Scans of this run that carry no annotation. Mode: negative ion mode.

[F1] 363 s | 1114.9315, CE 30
60.948 4
141.017 16
223.022 8
704.924 20
786.929 23
868.915 31
950.882 8
950.928 77
991.945 19
992.466 8
1032.878 15
1032.930 100
1033.006 5
1114.929 27

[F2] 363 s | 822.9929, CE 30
368.978 5
410.986 26
450.978 12
492.988 15
516.951 9
532.982 63
574.995 19
576.995 5
598.954 29
614.986 100
657.000 7
659.010 8
680.959 11
696.989 64

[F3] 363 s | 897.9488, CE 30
59.014 7
141.017 100
223.020 10
305.016 14

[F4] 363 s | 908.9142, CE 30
141.017 15
638.945 25
662.912 40
682.948 16
683.025 19
720.942 44
744.906 93
764.958 11
765.013 22
765.031 33
786.928 11
802.955 18
826.916 100
890.915 12

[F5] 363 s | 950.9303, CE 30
59.015 4
141.017 26
223.023 2
458.923 2
622.920 19
704.915 34
784.381 3
784.416 1
786.925 100
868.923 92

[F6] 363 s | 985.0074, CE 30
141.017 4
410.988 2
411.006 2
492.984 4
493.002 1
574.990 30
656.997 54
739.001 100
821.001 72
821.037 12
821.488 2
902.965 6
903.007 19
903.034 4

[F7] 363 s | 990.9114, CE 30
556.932 12
744.906 32
765.036 32
802.956 21
805.007 18
826.912 70
826.951 48
846.959 25
847.049 17
884.970 16
908.862 14
908.922 100
908.952 29
928.992 13

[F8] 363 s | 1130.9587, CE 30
59.014 2
141.014 16
884.963 45
967.052 14
1028.400 28
1039.842 7
1048.941 57
1048.998 42
1069.878 100
1069.961 14

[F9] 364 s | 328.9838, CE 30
59.015 59
141.017 100
164.978 9
246.982 5

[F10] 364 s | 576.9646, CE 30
141.017 9
204.968 2
246.982 34
249.046 2
286.972 46
328.983 100
330.991 3
331.045 3
368.974 40
410.985 11
412.988 2
450.976 3
540.893 2
540.911 4

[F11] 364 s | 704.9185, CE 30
59.014 1
141.015 12
294.902 2
376.904 3
376.951 2
458.910 39
540.909 100
620.953 1
622.915 17

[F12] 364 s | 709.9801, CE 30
59.015 9
141.016 100
704.918 48

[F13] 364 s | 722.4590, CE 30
59.016 37
141.017 100
328.981 29
434.967 83
516.952 18

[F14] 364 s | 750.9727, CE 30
59.016 11
141.021 100
564.870 35

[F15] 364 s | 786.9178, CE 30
59.014 1
141.015 6
376.903 4
458.911 9
540.916 55
622.921 100
622.973 4
704.919 44
776.807 2

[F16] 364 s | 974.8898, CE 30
59.016 1
141.016 35
728.848 9
728.895 5
810.869 37
810.891 29
859.910 15
892.872 100
892.915 72
974.894 54

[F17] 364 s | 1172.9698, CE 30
141.017 8
844.972 59
1008.955 85
1090.968 100
1091.009 22
1172.976 69

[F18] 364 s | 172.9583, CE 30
76.971 5
136.937 100
138.711 1
154.947 6

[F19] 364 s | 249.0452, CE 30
59.015 100
167.043 16

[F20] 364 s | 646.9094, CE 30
141.015 7
400.869 62
416.907 3
422.996 2
482.871 100
564.870 17
564.888 9
584.770 11

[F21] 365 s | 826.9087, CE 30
141.019 46
498.903 16
518.999 40
519.023 24
556.949 67
580.898 60
601.020 100
638.938 63
638.963 54
638.988 18
662.895 41
662.906 18
720.947 19
744.930 97

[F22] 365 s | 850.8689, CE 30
141.013 13
604.848 14
604.884 19
686.852 25
686.879 100
768.856 16
768.878 58

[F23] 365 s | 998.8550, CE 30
59.014 3
141.015 25
156.029 5
752.807 45
834.870 66
916.826 100
916.863 69

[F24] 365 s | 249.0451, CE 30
59.016 100
167.041 13

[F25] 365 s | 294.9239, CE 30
59.986 2
82.975 8
131.047 3
188.940 100
188.966 1

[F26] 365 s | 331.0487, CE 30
59.015 100
99.006 9
141.018 16
143.024 3
150.020 2
164.978 2
167.042 53
186.956 13
204.970 92
246.974 4
248.980 5
249.045 3

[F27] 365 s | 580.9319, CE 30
141.014 16
310.934 29
334.899 42
352.948 20
354.938 18
355.009 18
376.904 26
392.933 64
392.958 11
398.887 43
416.897 100
437.012 33
474.940 29
498.920 31

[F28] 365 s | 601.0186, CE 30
141.022 3
270.957 4
310.933 12
352.946 28
354.955 3
354.992 5
355.011 5
355.029 3
392.941 100
434.949 17
437.016 16
456.918 10
474.931 25
474.950 19

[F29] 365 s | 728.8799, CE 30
482.877 43
564.876 100
646.848 9
646.871 13

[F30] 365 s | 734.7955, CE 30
141.017 18
546.816 15
546.829 5
590.921 5
612.790 31
628.861 24
652.787 100
652.825 16
734.802 63

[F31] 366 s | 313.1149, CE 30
109.041 14
127.049 34
127.066 5
128.041 10
145.062 98
167.044 66
188.938 100
207.033 44
228.924 20
255.980 21
273.002 40
276.885 11

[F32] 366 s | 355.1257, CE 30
150.014 4
166.943 1
167.043 9
188.938 100
189.020 2
190.945 6
228.931 56
229.028 1
255.985 8
270.941 6
270.961 2
272.910 3
273.010 17

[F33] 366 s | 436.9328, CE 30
141.014 1
188.941 13
228.931 100
249.043 2
270.941 17
272.900 3
272.910 7
272.945 5
273.005 34
292.913 11
310.932 88
310.995 1
352.939 2
355.014 5

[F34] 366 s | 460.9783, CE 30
141.018 5
294.905 23
294.922 7
317.036 8
334.897 100
361.933 3
361.948 8
378.852 3
378.876 10
378.898 5
378.968 25
378.996 9
398.879 21
398.900 3

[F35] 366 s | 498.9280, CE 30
141.012 6
228.931 24
270.939 8
294.906 15
310.933 89
334.896 100
355.007 15
374.929 7
392.942 14
398.886 14
398.903 9
400.872 7
416.894 11
481.139 6

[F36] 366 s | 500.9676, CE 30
59.016 12
145.059 18
294.901 100
310.929 15
312.994 12
319.933 18
376.905 90
378.865 13
394.859 20
394.994 26
400.877 32
418.866 32
418.957 14
418.978 10

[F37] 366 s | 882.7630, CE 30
141.021 5
718.789 3
800.765 52
800.794 15
882.776 100

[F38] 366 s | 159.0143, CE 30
58.834 27
59.015 100

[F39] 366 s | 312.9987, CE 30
109.042 6
109.053 4
127.052 19
128.038 15
145.063 100
162.961 19
167.042 70
188.939 90
190.944 5
207.033 22
228.912 16
255.982 4
272.907 24
273.010 12

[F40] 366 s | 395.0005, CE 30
145.061 13
167.037 8
167.046 4
188.938 100
207.032 42
270.948 81
271.028 14
272.905 50
273.001 14
273.011 59
288.889 68
294.899 29
312.889 9
350.865 12

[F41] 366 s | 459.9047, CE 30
59.013 6
294.905 100
294.921 27
333.907 57
376.915 75
400.875 16

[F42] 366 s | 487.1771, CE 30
127.044 16
141.015 4
145.061 100
145.076 12
240.966 40
241.017 13
322.964 31

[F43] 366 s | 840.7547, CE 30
758.767 50
758.825 100
796.904 51

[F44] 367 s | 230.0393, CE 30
61.991 100
123.971 18
128.038 18
128.050 18
151.024 44
168.048 31
168.054 31
189.940 82

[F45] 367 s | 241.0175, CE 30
59.015 100
99.949 16
114.971 95
115.027 13
127.053 14
158.953 5
158.960 21
159.012 31

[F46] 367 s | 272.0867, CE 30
82.975 7
126.016 24
127.055 41
145.062 35
188.937 30
188.950 100
189.944 25

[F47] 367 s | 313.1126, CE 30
109.043 11
127.051 36
128.034 17
145.061 100
150.020 6
162.955 8
167.044 71
188.942 32
206.936 3
207.030 15
207.047 6
228.914 27
272.926 8
273.011 15

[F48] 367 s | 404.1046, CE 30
61.987 100
93.048 65
156.025 42

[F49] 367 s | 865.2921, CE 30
145.062 7
719.220 100
719.247 10

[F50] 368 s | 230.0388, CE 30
41.998 6
61.988 100
109.042 4
145.060 25
150.037 6
151.021 4
168.045 9
168.057 4

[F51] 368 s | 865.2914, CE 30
127.053 2
145.063 3
543.172 3
716.934 3
719.228 100
719.286 6
865.303 4

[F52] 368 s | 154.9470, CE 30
59.014 100
73.038 3
76.968 4
136.936 2

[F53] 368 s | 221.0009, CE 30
59.015 100
85.032 80

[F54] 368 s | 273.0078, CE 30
59.013 2
82.975 8
150.024 8
167.042 31
188.918 2
188.941 100

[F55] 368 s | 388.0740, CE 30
59.015 5
195.074 100
241.075 56

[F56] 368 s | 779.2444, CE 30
543.148 3
719.220 100

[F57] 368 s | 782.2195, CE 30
61.988 12
719.206 10
782.218 100

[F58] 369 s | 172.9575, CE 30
76.968 9
136.940 100
154.948 13

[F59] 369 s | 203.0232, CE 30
58.027 11
59.014 100
61.986 16
139.087 35
141.005 6
143.083 24

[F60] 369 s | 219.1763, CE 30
59.014 100

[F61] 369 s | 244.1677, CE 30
145.100 100

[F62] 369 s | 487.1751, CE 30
145.064 100
161.042 15
284.147 7

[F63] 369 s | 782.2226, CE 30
61.990 22
141.022 2
719.234 4
722.248 4
782.220 100

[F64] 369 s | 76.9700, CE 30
59.969 86
76.972 100

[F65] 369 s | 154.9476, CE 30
59.014 100
76.968 4
136.929 2
136.943 1

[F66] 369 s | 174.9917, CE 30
59.014 100

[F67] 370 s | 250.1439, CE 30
127.050 100

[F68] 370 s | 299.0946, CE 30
59.016 69
72.008 15
113.033 86
114.021 72
127.052 55
128.037 30
131.046 41
145.065 22
173.013 100
216.992 26

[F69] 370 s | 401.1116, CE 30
59.015 2
71.014 3
89.022 4
101.024 15
139.030 10
159.029 23
182.070 3
188.941 6
197.084 26
221.072 9
241.074 29
294.901 100
297.104 7
366.185 4

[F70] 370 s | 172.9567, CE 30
76.972 14
136.939 100
154.950 3

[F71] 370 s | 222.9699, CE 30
59.015 100
90.972 3
100.977 4
116.946 3
138.934 6
138.998 1
140.967 2
182.920 6

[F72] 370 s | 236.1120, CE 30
61.989 100

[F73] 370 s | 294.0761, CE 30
80.966 25
136.988 26
154.018 7
236.017 51
236.028 26
277.061 18
294.078 100

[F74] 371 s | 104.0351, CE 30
74.027 100

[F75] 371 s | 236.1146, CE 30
61.988 100

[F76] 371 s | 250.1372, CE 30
43.022 13
127.050 25
128.033 20
168.056 6
235.121 47
250.141 100

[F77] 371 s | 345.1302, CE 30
73.032 60
75.009 54
123.090 52
145.097 19
149.110 57
167.076 100
198.098 87
206.066 44
239.101 96

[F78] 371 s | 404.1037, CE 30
61.989 100

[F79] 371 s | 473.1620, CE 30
70.030 2
83.017 4
95.026 1
101.027 5
113.034 7
113.040 3
114.016 1
119.037 3
131.046 100
161.044 26
179.058 6
221.065 5

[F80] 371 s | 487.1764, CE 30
73.029 1
89.024 3
101.026 3
109.039 1
113.023 2
119.035 2
127.052 6
128.036 1
143.033 1
145.061 100
161.043 13
179.057 4
221.064 8
263.073 2

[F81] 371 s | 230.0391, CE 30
41.998 9
61.989 100
84.047 14
109.043 15
127.053 26
145.062 23
151.018 9
168.044 17

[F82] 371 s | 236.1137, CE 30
61.990 100

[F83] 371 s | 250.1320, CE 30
74.027 28
234.114 100

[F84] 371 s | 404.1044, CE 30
61.799 2
61.988 100

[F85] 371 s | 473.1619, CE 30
59.015 1
89.025 1
97.027 2
101.028 2
113.035 8
114.020 6
119.037 2
131.045 100
145.057 1
161.043 3
179.055 3
221.066 10
246.979 3

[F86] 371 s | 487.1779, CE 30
73.030 1
89.023 5
101.023 6
119.036 2
127.050 8
128.033 1
143.033 2
145.062 100
161.043 7
179.055 9
221.065 9

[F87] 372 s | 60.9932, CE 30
60.997 100

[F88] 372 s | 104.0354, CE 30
74.025 100

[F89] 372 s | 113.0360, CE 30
79.958 91
95.954 100

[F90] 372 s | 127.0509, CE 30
41.998 100

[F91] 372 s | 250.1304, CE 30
43.022 22
104.034 17
127.056 28
128.034 38
145.055 100

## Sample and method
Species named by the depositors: Galaxea fascicularis, Clavularia inflata
MS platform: ABI Sciex 6600 TripleTOF
This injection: material: whole coral holobiont; time: 72 h; treatment: heat stress (33 °C); method: HILIC, negative mode; chromatography: HILIC; ACQUITY UPLC BEH Amide (100 x 2.1mm,1.7um)
Data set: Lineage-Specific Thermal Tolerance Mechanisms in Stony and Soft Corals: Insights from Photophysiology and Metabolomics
